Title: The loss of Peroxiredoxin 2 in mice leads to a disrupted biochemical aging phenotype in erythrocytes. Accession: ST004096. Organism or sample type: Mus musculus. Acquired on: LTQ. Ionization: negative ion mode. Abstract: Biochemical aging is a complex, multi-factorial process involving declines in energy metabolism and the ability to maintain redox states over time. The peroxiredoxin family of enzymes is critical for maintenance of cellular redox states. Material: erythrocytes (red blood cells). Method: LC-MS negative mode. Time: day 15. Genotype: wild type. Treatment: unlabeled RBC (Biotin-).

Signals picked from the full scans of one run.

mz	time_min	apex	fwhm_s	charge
576.5	0.60	5.7e3	3	-
284.2	0.60	4.5e3	4	-
228.4	0.60	3.4e3	3	-
549.7	0.60	3.1e3	3	-
260.5	0.60	2.6e3	2	-
477.9	0.60	2.4e3	3	-
270.2	0.60	2.1e3	4	-
656.6	0.60	2.1e3	2	-
401.3	0.60	2.0e3	5	-
472.5	0.60	1.5e3	3	-
622.3	0.60	1.1e3	2	-
259.1	0.61	1.2e4	3	-
169.1	0.61	1.1e4	9	-
478.5	0.61	9.6e3	2	-
134.2	0.61	7.2e3	4	-
392.7	0.61	7.1e3	3	-
402.7	0.61	7.1e3	3	-
451.7	0.61	6.5e3	2	1
386.9	0.61	5.6e3	3	-
210.1	0.61	3.5e3	5	-
372.8	0.61	3.4e3	2	-
271.2	0.61	3.4e3	3	-
660.6	0.61	3.1e3	3	-
330.5	0.61	2.8e3	3	-
349.0	0.61	2.6e3	4	-
656.0	0.61	2.2e3	1	-
647.7	0.61	2.1e3	3	-
741.7	0.61	1.8e3	3	-
619.4	0.61	1.5e3	2	-
383.0	0.61	1.5e3	3	-
443.0	0.61	1.2e3	4	-
727.9	0.61	1.1e3	3	-
458.9	0.61	1.1e3	3	-
380.9	0.61	1.0e4	5	-
454.7	0.61	9.5e3	3	-
424.8	0.61	8.0e3	2	-
490.6	0.61	7.1e3	2	-
660.1	0.61	5.0e3	2	-
693.0	0.61	2.7e3	1	-
650.7	0.61	2.7e3	3	-
333.6	0.61	2.5e3	3	-
404.4	0.61	2.5e3	2	-
500.8	0.61	2.2e3	3	-
632.1	0.61	1.6e3	3	-
311.2	0.61	1.3e3	8	-
385.8	0.61	1.3e3	3	-
701.5	0.62	1.3e4	2	1
729.9	0.62	1.6e3	3	-
550.6	0.62	9.9e2	2	-
176.2	0.63	6.0e3	5	-
662.5	0.63	4.7e3	3	-
425.9	0.63	4.2e3	2	-
335.9	0.63	1.8e3	3	-
646.8	0.63	1.7e3	4	-
282.1	0.63	5.7e3	2	-
378.1	0.63	2.4e3	2	-
235.2	0.63	2.1e3	3	-
257.3	0.63	1.9e3	5	-
760.3	0.63	1.8e3	3	-
267.1	0.64	1.1e4	2	-
100.1	0.64	1.1e4	5	-
160.2	0.64	1.1e4	3	-
341.8	0.64	9.9e3	2	1
806.6	0.64	9.6e3	2	1
341.0	0.64	6.1e3	2	-
904.7	0.64	3.1e3	1	-
359.0	0.64	2.0e3	6	-
809.0	0.64	1.6e3	2	-
323.0	0.64	1.6e3	3	-
184.0	0.65	1.2e4	2	-
219.1	0.65	4.0e3	4	-
404.2	0.65	2.4e3	2	-
240.5	0.65	2.2e3	2	-
764.0	0.65	1.5e3	2	-
236.2	0.65	1.4e3	6	-
167.3	0.66	1.3e4	2	-
405.3	0.66	6.3e3	2	-
332.0	0.66	5.7e3	2	-
569.2	0.66	5.5e3	1	-
238.1	0.66	4.4e3	3	-
619.9	0.66	4.2e3	4	-
569.8	0.66	3.8e3	2	-
126.1	0.66	3.8e3	3	-
365.4	0.66	2.3e3	3	-
237.1	0.66	1.8e3	3	-
783.4	0.66	1.5e3	2	-
190.1	0.66	1.2e4	1	-
181.2	0.67	1.0e4	4	-
642.7	0.68	1.3e4	3	-
574.7	0.68	1.3e4	3	-
294.8	0.68	1.3e4	3	-
458.7	0.68	1.3e4	6	-
480.6	0.68	1.2e4	4	-
364.4	0.68	1.2e4	3	-
392.6	0.68	1.2e4	2	-
278.8	0.68	1.2e4	1	-
342.6	0.68	1.1e4	2	-
614.2	0.68	1.1e4	4	-
209.0	0.68	1.0e4	3	-
393.7	0.68	1.0e4	2	-
298.9	0.68	8.5e3	5	-
362.7	0.68	1.3e4	3	-
497.4	0.68	1.3e4	2	-
242.9	0.68	1.3e4	5	-
386.7	0.68	1.3e4	4	-
131.2	0.68	1.3e4	4	-
761.7	0.68	1.2e4	3	-
406.8	0.68	1.2e4	7	-
757.3	0.68	1.2e4	3	-
583.2	0.68	1.1e4	2	-
732.5	0.68	1.1e4	4	-
899.8	0.68	1.1e4	4	-
689.5	0.68	9.2e3	2	-
680.6	0.68	8.6e3	6	-
889.6	0.68	7.7e3	3	-
676.4	0.68	7.4e3	3	-
710.6	0.68	6.7e3	2	-
833.7	0.69	1.3e4	4	-
663.4	0.69	1.3e4	3	-
709.0	0.69	1.3e4	3	-
626.9	0.69	1.2e4	4	-
811.4	0.69	1.2e4	3	-
698.7	0.69	1.2e4	3	-
745.6	0.69	1.1e4	3	-
842.1	0.69	1.1e4	2	-
667.7	0.69	1.1e4	4	-
544.4	0.69	1.1e4	3	-
777.5	0.69	1.1e4	3	-
571.0	0.69	1.0e4	4	-
603.6	0.69	1.0e4	5	-
262.1	0.69	9.8e3	6	-
116.2	0.69	9.5e3	4	-
175.0	0.69	9.1e3	5	-
852.0	0.69	6.1e3	5	-
218.2	0.70	1.2e4	3	-
873.4	0.70	1.2e4	3	-
715.5	0.70	1.2e4	4	-
865.8	0.70	1.2e4	3	-
538.5	0.70	1.2e4	5	-
765.1	0.70	1.1e4	3	-
306.9	0.70	1.1e4	3	-
623.4	0.70	1.1e4	3	-
827.4	0.70	1.1e4	2	-
910.3	0.70	1.0e4	5	-
359.9	0.70	9.9e3	3	-
278.2	0.70	9.5e3	5	-
760.0	0.70	7.7e3	3	-
895.6	0.70	6.4e3	3	-
485.5	0.70	1.3e4	5	-
815.1	0.70	1.3e4	3	-
711.8	0.70	1.3e4	3	-
838.5	0.70	1.2e4	3	-
765.6	0.70	1.2e4	4	1
529.5	0.70	1.2e4	5	-
631.4	0.70	1.2e4	2	-
803.7	0.70	1.1e4	3	-
636.5	0.70	1.1e4	2	-
822.7	0.70	1.1e4	4	-
810.8	0.70	1.1e4	3	-
830.5	0.70	1.0e4	4	-
717.9	0.70	1.0e4	3	-
497.8	0.70	1.0e4	3	-
716.5	0.70	9.2e3	3	-
887.7	0.70	9.1e3	3	-
164.1	0.70	8.7e3	5	-
333.8	0.70	8.4e3	5	-
421.7	0.70	7.5e3	4	-
742.6	0.70	7.4e3	4	-
942.2	0.70	7.1e3	3	-
599.7	0.71	1.3e4	4	-
768.6	0.71	1.3e4	3	-
672.7	0.71	1.2e4	3	-
597.1	0.71	1.2e4	3	-
595.0	0.71	1.1e4	3	-
843.2	0.71	1.1e4	4	-
795.6	0.71	1.1e4	4	-
912.1	0.71	1.1e4	3	-
868.0	0.71	1.0e4	3	-
814.3	0.71	1.0e4	3	-
536.8	0.71	9.7e3	5	-
720.0	0.71	9.7e3	3	-
702.9	0.71	9.3e3	3	-
290.2	0.71	8.2e3	5	-
906.6	0.71	7.9e3	3	-
174.2	0.71	7.5e3	5	-
416.0	0.71	7.3e3	5	-
746.2	0.72	1.3e4	3	-
108.1	0.72	1.3e4	11	-
640.7	0.72	1.3e4	3	-
612.8	0.72	1.3e4	3	-
291.2	0.72	1.3e4	4	-
550.8	0.72	1.2e4	2	-
446.9	0.72	1.1e4	2	-
762.3	0.72	9.2e3	2	-
675.4	0.72	8.7e3	3	-
698.3	0.72	8.4e3	2	-
273.9	0.72	8.0e3	3	-
696.4	0.73	1.3e4	3	-
281.4	0.73	1.2e4	7	-
266.2	0.73	1.0e4	2	-
630.1	0.73	9.7e3	5	-
434.9	0.73	9.2e3	2	-
663.9	0.73	7.3e3	2	-
217.0	0.73	4.3e3	2	-
128.2	0.73	1.3e4	3	-
438.0	0.73	8.9e3	2	-
610.7	0.73	8.2e3	2	-
580.4	0.73	7.3e3	2	-
311.2	0.73	6.6e3	2	-
515.7	0.73	6.0e3	2	-
530.8	0.74	9.3e3	3	-
446.6	0.74	7.9e3	2	-
509.1	0.74	7.3e3	2	-
309.9	0.74	4.5e3	2	-
162.1	0.75	1.3e4	6	-
249.1	0.75	1.1e4	4	-
313.7	0.75	7.3e3	2	-
100.2	0.75	5.5e3	17	-
352.4	0.75	3.6e3	2	-
234.2	0.75	3.4e3	2	-
429.1	0.75	1.1e4	2	-
148.2	0.75	9.5e3	9	-
321.2	0.75	5.4e3	2	-
172.3	0.75	5.4e3	9	-
377.1	0.75	5.3e3	3	-
379.7	0.75	4.7e3	3	-
295.3	0.75	3.0e3	2	-
505.8	0.75	1.7e3	3	-
117.2	0.76	1.0e4	24	-
220.1	0.76	7.8e3	3	-
155.1	0.76	7.4e3	8	-
340.8	0.76	7.0e3	2	-
393.1	0.76	5.7e3	3	-
191.2	0.76	4.0e3	5	-
206.1	0.76	3.5e3	2	-
611.1	0.76	3.2e3	3	-
322.0	0.76	3.2e3	1	-
156.2	0.76	2.5e3	24	-
400.2	0.76	2.1e3	2	-
110.2	0.76	1.6e3	9	-
154.1	0.77	9.8e3	3	-
214.2	0.77	6.1e3	3	-
401.1	0.77	3.2e3	3	-
419.1	0.77	1.4e3	1	-
240.1	0.77	1.1e3	6	-
341.8	0.77	1.1e4	3	-
338.1	0.77	9.0e3	3	-
304.1	0.77	3.8e3	2	-
339.0	0.77	3.8e3	3	-
403.8	0.77	3.2e3	3	-
300.8	0.77	2.9e3	2	-
258.3	0.77	1.3e3	3	-
114.2	0.78	9.6e3	3	-
309.2	0.78	5.3e3	3	-
501.3	0.78	4.6e3	3	-
479.9	0.78	3.8e3	2	-
427.2	0.78	3.3e3	2	-
247.2	0.78	2.7e3	4	-
519.7	0.78	1.3e3	2	-
405.1	0.78	1.1e3	2	-
510.5	0.78	1.1e3	2	-
341.2	0.79	7.0e3	2	-
364.2	0.79	5.8e3	6	-
333.6	0.80	2.5e3	6	-
324.5	0.80	1.1e3	4	-
253.2	0.80	1.1e4	3	-
134.4	0.80	9.8e3	4	-
207.3	0.80	8.0e3	3	-
142.2	0.80	3.6e3	9	-
468.1	0.80	2.0e3	2	1
362.3	0.80	1.1e3	3	-
250.0	0.80	1.0e3	4	-
327.1	0.81	1.5e3	5	-
273.8	0.82	7.5e3	3	-
274.9	0.82	3.5e3	2	-
140.2	0.82	3.1e3	12	-
326.0	0.82	3.1e3	3	-
534.8	0.82	2.4e3	1	-
302.0	0.82	1.1e3	6	-
414.2	0.82	1.1e3	2	-
369.6	0.82	1.0e3	3	-
413.0	0.82	9.7e2	3	-
457.0	0.83	1.3e4	2	1
264.0	0.83	5.8e3	3	-
275.9	0.83	5.1e3	3	-
196.1	0.83	3.8e3	4	-
311.2	0.83	3.0e3	3	-
198.1	0.83	2.4e3	6	-
411.6	0.83	1.8e3	3	-
349.9	0.83	1.6e3	4	-
339.5	0.83	1.2e3	4	-
540.9	0.83	1.2e3	2	-
244.1	0.83	4.2e3	3	-
259.9	0.83	4.1e3	3	-
266.1	0.83	2.2e3	4	-
193.1	0.83	2.0e3	9	-
280.3	0.83	1.9e3	3	-
315.1	0.83	1.8e3	2	-
113.1	0.84	1.3e4	4	-
272.2	0.84	1.4e3	2	-
141.2	0.86	3.9e3	41	-
286.1	0.86	1.7e3	5	-
331.4	0.86	9.8e2	7	-
338.6	0.86	1.8e3	7	-
259.1	0.86	1.4e3	6	-
363.1	0.86	1.1e3	8	-
316.5	0.87	2.9e3	14	-
360.2	0.87	1.7e3	4	-
252.3	0.87	1.0e3	5	-
273.0	0.88	1.5e3	4	-
302.4	0.88	1.0e3	4	-
293.1	0.89	1.4e3	3	-
246.1	0.90	2.6e3	9	-
288.2	0.90	2.6e3	3	-
321.2	0.90	2.0e3	2	-
322.1	0.90	1.8e3	4	-
274.4	0.90	1.2e3	4	-
643.2	0.91	3.7e3	2	1
665.1	0.91	1.1e3	2	1
543.8	0.92	2.5e3	5	-
276.1	0.92	1.4e3	3	-
248.3	0.92	1.2e3	4	-
298.4	0.92	1.2e3	3	-
111.2	0.93	4.0e3	22	-
329.3	0.93	1.5e3	4	-
299.3	0.94	1.6e3	13	-
313.3	0.94	1.1e3	9	-
536.2	0.94	1.0e3	4	-
347.8	0.95	2.1e3	2	-
466.2	0.95	1.1e3	6	-
202.0	0.95	3.5e3	4	-
247.8	0.95	2.9e3	3	-
191.1	0.95	2.0e3	24	-
237.2	0.95	1.1e3	4	-
263.2	0.96	7.7e3	4	-
296.2	0.96	1.6e3	5	-
224.1	0.97	2.7e3	3	-
262.3	0.97	1.2e3	6	-
357.8	0.97	1.1e3	7	-
204.0	0.98	1.5e3	5	-
350.6	0.98	2.0e3	11	-
234.1	0.98	9.9e2	5	-
327.7	0.99	1.3e3	7	-
344.7	0.99	1.2e3	8	-
804.2	0.99	1.2e3	3	1
401.6	0.99	9.9e2	3	-
417.1	0.99	9.8e2	5	-
266.3	1.00	1.1e3	7	-
366.5	1.00	1.1e3	9	-
275.0	1.00	1.0e3	3	-
127.1	1.01	1.0e4	5	-
328.6	1.01	1.6e3	9	-
252.2	1.01	1.4e3	4	-
300.6	1.01	1.4e3	3	-
337.9	1.01	1.2e3	5	-
248.1	1.01	1.0e3	2	-
329.4	1.01	1.8e3	2	-
285.2	1.01	1.4e3	9	-
363.2	1.03	1.5e3	4	-
320.3	1.04	4.1e3	2	-
244.1	1.04	2.4e3	5	-
216.2	1.04	1.4e3	2	-
202.3	1.05	1.4e3	5	-
274.6	1.05	1.1e3	8	-
291.1	1.05	1.0e3	4	-
201.1	1.06	4.5e3	4	-
280.3	1.07	1.0e3	5	-
224.1	1.08	3.2e3	3	-
434.1	1.08	2.8e3	3	-
334.6	1.09	1.3e3	6	-
336.8	1.09	1.1e3	2	-
325.2	1.10	3.4e3	4	1
350.5	1.10	1.1e3	3	-
302.9	1.11	1.1e4	2	1
235.0	1.11	2.6e3	4	-
251.1	1.11	1.9e3	4	-
302.1	1.11	1.7e3	3	-
210.1	1.11	1.5e3	13	-
327.1	1.11	1.2e3	4	-
514.8	1.11	1.2e3	3	-
631.2	1.11	1.1e3	2	-
196.9	1.11	8.8e3	4	-
212.3	1.11	7.7e3	3	-
167.1	1.11	6.8e3	3	-
338.1	1.11	4.4e3	4	1
341.1	1.11	1.7e3	3	-
300.9	1.11	1.5e3	2	-
261.2	1.11	1.3e3	4	-
324.6	1.11	1.2e3	4	-
473.1	1.11	1.1e3	2	-
148.2	1.12	7.1e3	3	-
662.9	1.12	1.1e3	3	1
315.9	1.13	1.3e3	4	-
351.2	1.13	1.6e3	5	-
313.6	1.15	1.0e3	6	-
263.0	1.15	9.9e2	2	-
422.9	1.16	1.9e3	2	1
533.0	1.17	1.0e3	2	-
267.2	1.18	1.6e3	8	-
379.6	1.18	1.1e3	2	-
